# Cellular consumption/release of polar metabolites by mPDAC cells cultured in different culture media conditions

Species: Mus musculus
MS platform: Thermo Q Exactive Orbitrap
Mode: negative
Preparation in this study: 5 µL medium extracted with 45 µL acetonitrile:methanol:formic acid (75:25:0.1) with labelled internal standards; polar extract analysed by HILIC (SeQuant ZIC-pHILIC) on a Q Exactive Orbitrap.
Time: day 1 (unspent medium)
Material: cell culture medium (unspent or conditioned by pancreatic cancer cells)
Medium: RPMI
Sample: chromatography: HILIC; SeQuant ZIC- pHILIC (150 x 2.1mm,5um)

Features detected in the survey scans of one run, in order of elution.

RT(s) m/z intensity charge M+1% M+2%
585 287.088 3.9e4 - - -
585 301.904 3.7e4 - - -
585 903.487 3.3e4 - - -
585 179.924 3.2e4 - - -
585 98.808 2.2e4 - - -
586 144.039 1.5e5 - - -
586 318.132 1.2e5 - - -
586 335.097 1.0e5 - - -
586 203.022 7.2e4 - - -
586 89.022 5.9e4 - - -
586 177.042 5.4e4 - - -
586 554.162 5.0e4 - - -
586 403.105 4.7e4 - - -
586 179.033 3.9e4 - - -
586 221.007 3.6e4 - - -
586 192.246 3.5e4 - - -
586 329.141 3.4e4 - - -
586 115.980 3.4e4 - - -
586 115.029 3.4e4 - - -
586 111.021 3.3e4 - - -
586 98.823 3.3e4 - - -
586 227.528 3.1e4 - - -
586 89.206 2.8e4 - - -
586 119.947 2.7e4 - - -
586 72.391 2.6e4 - - -
587 481.167 1.1e5 - - -
587 555.159 1.1e5 - - -
587 145.041 9.2e4 - - -
587 205.037 8.2e4 - - -
587 181.040 6.7e4 - - -
587 486.184 5.9e4 - - -
587 211.732 4.2e4 - - -
587 142.052 3.9e4 - - -
587 184.705 3.9e4 - - -
587 188.463 3.7e4 - - -
587 105.003 3.6e4 - - -
587 340.605 3.1e4 - - -
587 586.754 3.0e4 - - -
587 103.898 3.0e4 - - -
587 107.594 3.0e4 - - -
587 484.932 2.8e4 - - -
587 85.198 2.5e4 - - -
587 85.175 2.4e4 - - -
588 145.054 1.8e5 - - -
588 115.004 7.2e4 - - -
588 336.165 6.6e4 - - -
588 417.191 4.1e4 - - -
588 86.034 3.3e4 - - -
588 436.952 3.2e4 - - -
588 74.233 3.1e4 - - -
588 150.204 3.1e4 - - -
588 105.986 2.9e4 - - -
588 73.602 2.9e4 - - -
588 102.875 2.8e4 - - -
588 87.592 2.8e4 - - -
588 85.206 2.6e4 - - -
588 72.690 2.6e4 - - -
590 149.076 2.1e5 - - -
590 79.958 7.8e4 - - -
590 753.667 4.7e4 - - -
590 159.478 4.5e4 - - -
590 423.931 4.2e4 - - -
590 138.024 4.1e4 - - -
590 121.030 4.1e4 - - -
590 340.591 3.9e4 - - -
590 85.197 3.7e4 - - -
590 506.354 3.5e4 - - -
590 115.973 3.4e4 - - -
590 205.875 3.3e4 - - -
590 184.971 3.2e4 - - -
590 74.531 3.2e4 - - -
590 135.046 2.8e4 - - -
590 71.795 2.6e4 - - -
590 74.211 2.3e4 - - -
591 296.150 1.3e5 - - -
591 151.077 6.9e4 - - -
591 495.126 6.4e4 - - -
591 300.081 6.1e4 - - -
591 98.025 5.4e4 - - -
591 201.073 5.4e4 - - -
591 159.596 4.5e4 - - -
591 294.402 4.4e4 - - -
591 172.062 4.1e4 - - -
592 132.069 1.5e5 - - -
592 229.046 8.0e4 - - -
592 152.084 5.0e4 - - -
592 119.018 4.8e4 - - -
592 350.365 4.4e4 - - -
592 141.021 3.8e4 - - -
592 312.353 3.4e4 - - -
592 287.176 3.3e4 - - -
592 125.036 3.2e4 - - -
592 98.811 3.0e4 - - -
592 121.884 2.5e4 - - -
593 145.071 2.0e5 - - -
593 293.101 1.7e5 - - -
593 683.180 1.6e5 - - -
593 463.116 9.0e4 - - -
593 278.099 8.6e4 - - -
593 445.066 7.9e4 - - -
593 145.074 7.5e4 - - -
593 109.041 7.1e4 - - -
593 188.418 3.4e4 - - -
593 130.846 2.7e4 - - -
593 75.477 1.8e4 - - -
593 74.221 1.8e4 - - -
594 178.073 2.1e5 - - -
594 145.081 1.1e5 - - -
594 126.015 6.6e4 - - -
594 553.883 5.1e4 - - -
594 289.066 3.6e4 - - -
594 256.238 3.5e4 - - -
594 212.052 3.4e4 - - -
594 115.986 2.7e4 - - -
594 85.241 2.4e4 - - -
595 129.016 1.9e5 - - -
595 145.047 1.3e5 - - -
595 159.537 8.7e4 - - -
595 167.255 5.3e4 - - -
595 94.972 4.9e4 - - -
595 195.053 4.2e4 - - -
595 454.141 3.2e4 - - -
595 73.909 1.9e4 - - -
597 126.009 2.1e5 - - -
597 79.958 2.0e5 - - -
597 299.100 7.6e4 - - -
597 80.966 5.0e4 - - -
597 577.016 3.8e4 - - -
598 124.041 6.5e4 - - -
598 405.033 6.2e4 - - -
598 131.041 6.0e4 - - -
598 411.051 4.7e4 - - -
598 662.397 4.3e4 - - -
598 421.120 3.8e4 - - -
598 88.041 3.6e4 - - -
598 254.028 3.1e4 - - -
598 112.132 3.0e4 - - -
598 106.492 2.8e4 - - -
598 489.029 2.4e4 - - -
598 209.125 2.4e4 - - -
598 75.796 2.3e4 - - -
598 638.233 1.9e4 - - -
599 277.117 1.1e5 - - -
599 427.015 9.4e4 - - -
599 533.051 7.5e4 - - -
599 257.027 6.9e4 - - -
599 511.069 6.5e4 - - -
599 279.009 6.2e4 - - -
599 315.125 6.0e4 - - -
599 555.034 5.7e4 - - -
599 317.132 5.4e4 - - -
599 176.058 4.9e4 - - -
599 95.026 4.3e4 - - -
599 306.073 4.2e4 - - -
599 112.041 4.1e4 - - -
599 125.901 4.1e4 - - -
599 180.118 4.1e4 - - -
599 111.021 2.8e4 - - -
599 115.475 2.1e4 - - -
600 127.008 2.1e5 - - -
600 281.049 1.2e5 - - -
600 153.029 8.0e4 - - -
600 394.110 7.9e4 - - -
600 309.073 7.8e4 - - -
600 127.024 6.1e4 - - -
601 259.066 1.3e5 - - -
601 313.096 8.4e4 - - -
601 167.005 7.1e4 - - -
601 159.031 5.8e4 - - -
601 263.102 4.8e4 - - -
601 661.072 4.3e4 - - -
601 267.093 4.0e4 - - -
601 449.101 3.8e4 - - -
601 134.057 2.1e4 - - -
603 132.044 7.8e4 - - -
603 135.046 3.9e4 - - -
603 385.055 3.8e4 - - -
603 117.050 3.4e4 - - -
603 128.998 3.1e4 - - -
603 99.009 3.0e4 - - -
603 116.026 3.0e4 - - -
603 866.362 2.5e4 - - -
603 97.583 2.1e4 - - -
604 150.088 6.7e4 - - -
604 131.053 6.3e4 - - -
604 431.050 4.6e4 - - -
604 127.000 4.3e4 - - -
604 275.120 3.3e4 - - -
604 103.004 2.5e4 - - -
604 154.088 2.4e4 - - -
604 139.977 2.3e4 - - -
604 185.219 2.2e4 - - -
605 134.867 5.3e4 - - -
605 163.036 3.8e4 - - -
605 323.101 3.0e4 - - -
605 193.074 2.2e4 - - -
605 127.041 2.0e4 - - -
606 260.982 7.6e4 - - -
606 293.178 5.3e4 - - -
606 177.071 5.2e4 - - -
606 94.973 4.8e4 - - -
606 375.146 3.9e4 - - -
606 210.995 3.6e4 - - -
606 207.038 2.9e4 - - -
606 140.920 2.8e4 - - -
606 86.025 2.7e4 - - -
606 303.030 2.6e4 - - -
606 94.968 2.3e4 - - -
606 73.700 2.3e4 - - -
606 193.022 1.8e4 - - -
607 359.122 9.1e4 - - -
607 369.048 5.6e4 - - -
607 160.063 5.5e4 - - -
607 197.086 5.1e4 - - -
607 166.064 4.4e4 - - -
607 306.013 4.0e4 - - -
607 307.010 3.7e4 - - -
607 309.027 3.1e4 - - -
607 187.063 2.7e4 - - -
607 340.994 2.7e4 - - -
607 277.966 2.7e4 - - -
607 293.012 2.6e4 - - -
607 299.975 2.3e4 - - -
607 360.946 1.9e4 - - -
609 302.975 1.5e5 - - -
609 301.978 1.5e5 1 15 -
609 270.105 1.4e5 - - -
609 258.984 9.3e4 - - -
609 313.933 6.8e4 - - -
609 382.992 6.5e4 - - -
609 166.027 4.0e4 - - -
609 397.007 3.4e4 - - -
609 137.987 2.6e4 - - -
609 317.003 2.6e4 - - -
610 378.957 1.7e5 1 16 15
610 286.914 1.2e5 - - -
610 116.929 1.2e5 - - -
610 188.058 6.8e4 - - -
610 324.046 3.8e4 - - -
610 144.031 3.7e4 - - -
610 237.952 2.9e4 - - -
610 284.270 2.4e4 - - -
610 143.109 2.4e4 - - -
610 248.074 2.3e4 - - -
610 417.191 2.3e4 - - -
610 184.969 2.1e4 - - -
611 209.936 1.2e5 1 14 41
611 310.904 8.2e4 - - -
611 288.911 6.9e4 - - -
611 239.025 4.5e4 - - -
611 236.955 4.0e4 - - -
611 122.968 3.6e4 - - -
611 234.923 3.5e4 - - -
611 104.055 3.2e4 - - -
611 212.930 3.0e4 - - -
611 292.893 2.6e4 - - -
611 257.035 2.6e4 - - -
611 265.085 2.4e4 - - -
611 166.995 2.3e4 - - -
611 116.072 2.3e4 - - -
611 160.951 2.0e4 - - -
612 174.956 2.0e5 - - -
612 94.984 1.3e5 - - -
612 94.990 6.8e4 - - -
612 233.926 5.4e4 - - -
612 138.060 4.3e4 - - -
612 123.057 3.6e4 - - -
612 298.916 3.3e4 - - -
612 188.941 2.8e4 - - -
612 181.046 2.5e4 - - -
612 116.036 2.3e4 - - -
612 130.958 2.0e4 - - -
612 287.913 2.0e4 - - -
612 116.961 2.0e4 - - -
613 94.973 3.9e4 - - -
613 272.089 2.4e4 - - -
613 136.937 2.1e4 - - -
614 293.131 6.0e4 - - -
614 165.060 2.7e4 - - -
614 340.980 2.5e4 - - -
614 211.099 2.3e4 - - -
616 282.012 1.8e5 1 20 -
616 279.001 1.7e5 1 30 -
616 358.991 1.5e5 1 13 -
616 355.981 1.2e5 - - -
616 279.999 1.1e5 - - -
616 283.009 1.0e5 - - -
616 239.142 8.7e4 - - -
616 234.072 8.0e4 - - -
616 185.024 6.8e4 - - -
616 290.121 6.6e4 - - -
616 115.004 5.2e4 - - -
616 182.014 4.7e4 - - -
616 166.959 3.6e4 - - -
616 155.948 2.8e4 - - -
616 123.990 2.5e4 - - -
616 257.048 2.2e4 - - -
617 94.978 1.2e5 - - -
617 249.999 8.4e4 - - -
617 188.094 6.6e4 - - -
617 225.112 5.7e4 - - -
617 237.007 5.6e4 - - -
617 200.025 5.2e4 - - -
617 238.130 4.5e4 - - -
617 147.039 4.4e4 - - -
617 231.061 3.9e4 - - -
617 275.098 3.7e4 - - -
617 109.050 3.7e4 - - -
617 411.093 3.0e4 - - -
617 126.020 3.0e4 - - -
617 295.097 2.9e4 - - -
617 78.967 2.0e4 - - -
618 219.067 1.9e5 - - -
618 150.024 1.9e5 - - -
618 316.112 1.5e5 - - -
618 106.070 6.4e4 - - -
618 107.042 6.4e4 - - -
618 354.083 6.3e4 - - -
618 290.139 5.3e4 - - -
618 175.063 3.5e4 - - -
618 463.583 2.6e4 - - -
618 94.994 2.3e4 - - -
618 188.476 2.1e4 - - -
619 123.903 1.2e5 - - -
619 208.085 8.4e4 - - -
619 203.035 5.5e4 - - -
619 256.097 5.4e4 - - -
619 250.079 5.0e4 - - -
619 381.102 4.9e4 - - -
619 336.901 4.4e4 - - -
619 172.021 3.7e4 - - -
619 288.999 3.1e4 - - -
619 464.163 2.8e4 - - -
619 276.714 2.7e4 - - -
619 206.041 2.4e4 - - -
619 303.081 2.3e4 - - -
619 206.213 2.2e4 - - -
620 82.030 1.6e5 - - -
620 129.029 3.7e4 - - -
620 301.066 3.2e4 - - -
620 278.089 3.1e4 - - -
620 119.312 3.1e4 - - -
620 285.988 2.9e4 - - -
620 97.521 2.7e4 - - -
620 463.869 2.6e4 - - -
620 97.989 2.6e4 - - -
620 88.799 2.5e4 - - -
622 317.098 2.1e5 - - -
622 326.030 2.0e5 - - -
622 266.942 1.1e5 - - -
622 151.053 9.7e4 - - -
622 188.964 8.8e4 - - -
622 291.051 5.3e4 - - -
622 423.932 3.9e4 - - -
622 171.067 3.8e4 - - -
622 301.056 3.5e4 - - -
622 115.003 3.5e4 - - -
622 753.654 3.0e4 - - -
622 81.046 2.7e4 - - -
622 121.884 2.6e4 - - -
622 191.058 2.6e4 - - -
622 197.527 2.5e4 - - -
622 173.091 2.5e4 - - -
622 179.924 2.5e4 - - -
622 146.692 2.3e4 - - -
622 98.813 2.1e4 - - -
622 112.987 1.9e4 - - -
623 326.112 1.3e5 - - -
623 78.960 1.0e5 - - -
623 226.095 9.2e4 - - -
623 662.401 5.4e4 - - -
623 294.399 3.8e4 - - -
623 506.354 3.2e4 - - -
623 92.470 3.1e4 - - -
623 78.036 2.9e4 - - -
623 188.418 2.9e4 - - -
623 211.733 2.9e4 - - -
623 109.794 2.8e4 - - -
623 312.355 2.8e4 - - -
623 436.951 2.7e4 - - -
623 395.753 2.7e4 - - -
623 405.004 2.7e4 - - -
623 586.758 2.7e4 - - -
623 156.344 2.5e4 - - -
623 77.970 2.3e4 - - -
623 79.105 2.3e4 - - -
623 80.141 2.3e4 - - -
623 85.250 2.2e4 - - -
623 103.898 2.2e4 - - -
623 121.235 1.9e4 - - -
623 71.795 1.8e4 - - -
624 106.070 2.1e5 - - -
624 170.998 2.0e5 - - -
624 403.008 2.0e5 - - -
624 470.177 1.1e5 - - -
624 149.057 1.1e5 - - -
624 263.057 1.0e5 - - -
624 147.044 7.4e4 - - -
624 369.081 5.6e4 - - -
624 523.372 5.1e4 - - -
